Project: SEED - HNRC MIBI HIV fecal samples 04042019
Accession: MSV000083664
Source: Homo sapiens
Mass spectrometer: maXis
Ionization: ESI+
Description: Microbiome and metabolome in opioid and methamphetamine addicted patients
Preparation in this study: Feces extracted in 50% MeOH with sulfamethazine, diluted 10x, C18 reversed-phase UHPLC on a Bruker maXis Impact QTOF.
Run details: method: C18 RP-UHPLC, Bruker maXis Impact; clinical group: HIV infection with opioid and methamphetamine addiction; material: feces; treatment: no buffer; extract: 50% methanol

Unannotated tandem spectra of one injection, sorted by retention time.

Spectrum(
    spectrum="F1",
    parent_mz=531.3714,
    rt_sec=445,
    ms2=[(279.1586, 5), (281.1754, 6), (496.3309, 6), (529.3470, 21), (531.3693, 100)]
)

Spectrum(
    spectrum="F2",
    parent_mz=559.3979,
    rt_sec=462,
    ms2=[(337.2404, 5), (543.3947, 6), (557.3813, 20), (559.3950, 100)]
)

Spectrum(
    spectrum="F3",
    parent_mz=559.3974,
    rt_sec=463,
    ms2=[(133.1046, 5), (337.2408, 5), (519.2657, 6), (557.3118, 9), (557.3804, 38), (559.3957, 100)]
)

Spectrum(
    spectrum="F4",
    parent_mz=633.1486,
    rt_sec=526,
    ms2=[(207.0322, 1), (223.0662, 5), (225.0459, 2), (266.9987, 2), (281.0513, 2), (283.0533, 1), (285.0123, 2), (297.0867, 1), (299.0670, 1), (301.0612, 2), (329.2447, 2), (343.0174, 1), (355.0698, 3), (356.0672, 2), (357.0686, 7), (358.0683, 4), (359.0292, 1), (371.0965, 1), (372.1103, 1), (373.1017, 2), (431.0940, 1), (633.1488, 100)]
)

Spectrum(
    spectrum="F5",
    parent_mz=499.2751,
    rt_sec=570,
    ms2=[(80.9494, 5), (184.8915, 11), (284.8126, 7), (285.8162, 4), (499.2750, 100)]
)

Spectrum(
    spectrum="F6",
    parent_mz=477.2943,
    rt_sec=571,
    ms2=[(91.0567, 5), (138.9083, 4), (147.1189, 5), (177.0097, 4), (184.8944, 7), (244.8488, 5), (251.0441, 5), (253.0434, 100), (254.0475, 20), (307.1128, 6), (309.1056, 52), (310.1118, 14), (365.1669, 42), (366.1733, 8)]
)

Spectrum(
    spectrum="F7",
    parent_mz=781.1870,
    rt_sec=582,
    ms2=[(73.0487, 2), (223.0648, 2), (281.0522, 1), (285.0123, 1), (286.0161, 1), (287.0095, 1), (298.0863, 1), (341.0171, 1), (355.0709, 3), (356.0721, 3), (357.0689, 3), (359.0301, 1), (360.0352, 1), (372.1042, 1), (373.0963, 1), (432.0844, 1), (447.1245, 1), (672.4102, 1), (761.1803, 1), (778.4964, 1), (779.5059, 2), (781.1892, 100)]
)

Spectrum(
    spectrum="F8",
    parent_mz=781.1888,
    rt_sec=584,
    ms2=[(117.0925, 2), (281.0487, 3), (342.7756, 4), (355.0687, 4), (356.0713, 2), (357.0685, 5), (373.1012, 3), (429.3339, 5), (430.3312, 3), (725.8347, 3), (760.8441, 2), (778.1695, 3), (779.5109, 5), (781.1884, 100)]
)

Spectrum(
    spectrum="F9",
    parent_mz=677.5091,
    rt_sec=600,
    ms2=[(200.9527, 5), (284.8147, 7), (346.7906, 6), (435.2859, 14), (590.4794, 18), (591.4947, 5), (674.9330, 7), (675.4172, 8), (677.5063, 100)]
)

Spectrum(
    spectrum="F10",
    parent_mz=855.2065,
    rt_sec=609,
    ms2=[(147.0671, 2), (216.9247, 8), (223.0673, 3), (224.0678, 4), (281.0487, 5), (283.0471, 2), (301.0710, 2), (341.0174, 5), (342.7733, 2), (355.0735, 8), (356.0683, 7), (357.0701, 9), (358.0691, 4), (359.0307, 3), (371.0992, 5), (372.0982, 4), (446.1207, 2), (852.2152, 3), (852.9003, 3), (855.2064, 100)]
)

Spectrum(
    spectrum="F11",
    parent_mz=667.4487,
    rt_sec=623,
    ms2=[(158.9644, 13), (216.9222, 5), (226.9500, 9), (311.2890, 7), (667.4509, 100)]
)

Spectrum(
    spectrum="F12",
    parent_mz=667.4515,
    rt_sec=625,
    ms2=[(90.9768, 9), (158.9648, 5), (216.9230, 7), (226.9523, 17), (371.2423, 4), (663.9304, 4), (664.1880, 7), (667.4515, 100)]
)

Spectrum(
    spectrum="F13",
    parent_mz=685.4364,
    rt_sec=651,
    ms2=[(158.9637, 1), (685.4362, 100)]
)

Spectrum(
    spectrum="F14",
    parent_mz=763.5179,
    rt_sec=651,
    ms2=[(101.0726, 100), (102.0756, 7), (158.9645, 3), (216.9239, 8), (226.9526, 13), (352.8978, 4), (706.1451, 4), (706.4857, 6), (743.9968, 5), (744.2411, 3), (744.4966, 5), (761.4713, 3), (761.7361, 7)]
)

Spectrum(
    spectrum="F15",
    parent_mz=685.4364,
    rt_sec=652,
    ms2=[(685.4363, 100), (685.6982, 1)]
)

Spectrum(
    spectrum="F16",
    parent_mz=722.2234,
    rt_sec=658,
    ms2=[(158.9653, 5), (216.9212, 14), (218.9207, 7), (226.9522, 8), (685.4373, 100), (686.4445, 24), (710.9514, 4), (720.6799, 5), (722.2316, 21)]
)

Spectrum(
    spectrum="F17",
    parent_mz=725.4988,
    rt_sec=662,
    ms2=[(90.9768, 4), (206.8950, 5), (226.9506, 14), (233.1722, 4), (466.3091, 4), (685.4374, 48), (686.4376, 29), (689.2043, 5), (711.7245, 5), (721.9785, 12), (722.2293, 13), (722.4785, 29), (722.7357, 14), (722.9794, 7), (725.4964, 100)]
)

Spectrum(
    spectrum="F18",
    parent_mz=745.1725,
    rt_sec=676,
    ms2=[(158.9639, 5), (175.1352, 4), (216.9233, 8), (725.7301, 5), (725.9730, 8), (743.2348, 9), (745.1796, 100)]
)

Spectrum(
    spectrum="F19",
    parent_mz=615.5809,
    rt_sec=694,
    ms2=[(90.9773, 3), (615.5831, 100)]
)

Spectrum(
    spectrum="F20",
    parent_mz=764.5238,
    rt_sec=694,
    ms2=[(158.9662, 4), (218.9157, 3), (226.9556, 17), (751.4911, 3), (751.7472, 4), (762.0039, 12), (762.2560, 19), (762.4960, 10), (762.7644, 5), (764.5229, 100)]
)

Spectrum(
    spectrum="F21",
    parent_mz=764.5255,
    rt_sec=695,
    ms2=[(158.9615, 4), (226.9523, 14), (380.2350, 3), (751.4992, 5), (761.7406, 3), (762.0131, 12), (762.2475, 10), (762.5024, 11), (762.7599, 5), (763.0213, 3), (764.5251, 100)]
)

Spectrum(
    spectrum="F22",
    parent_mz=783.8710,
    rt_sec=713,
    ms2=[(158.9661, 7), (226.9521, 9), (765.4972, 4), (766.0035, 5), (780.5085, 4), (781.1994, 6), (782.1998, 6), (783.8701, 100)]
)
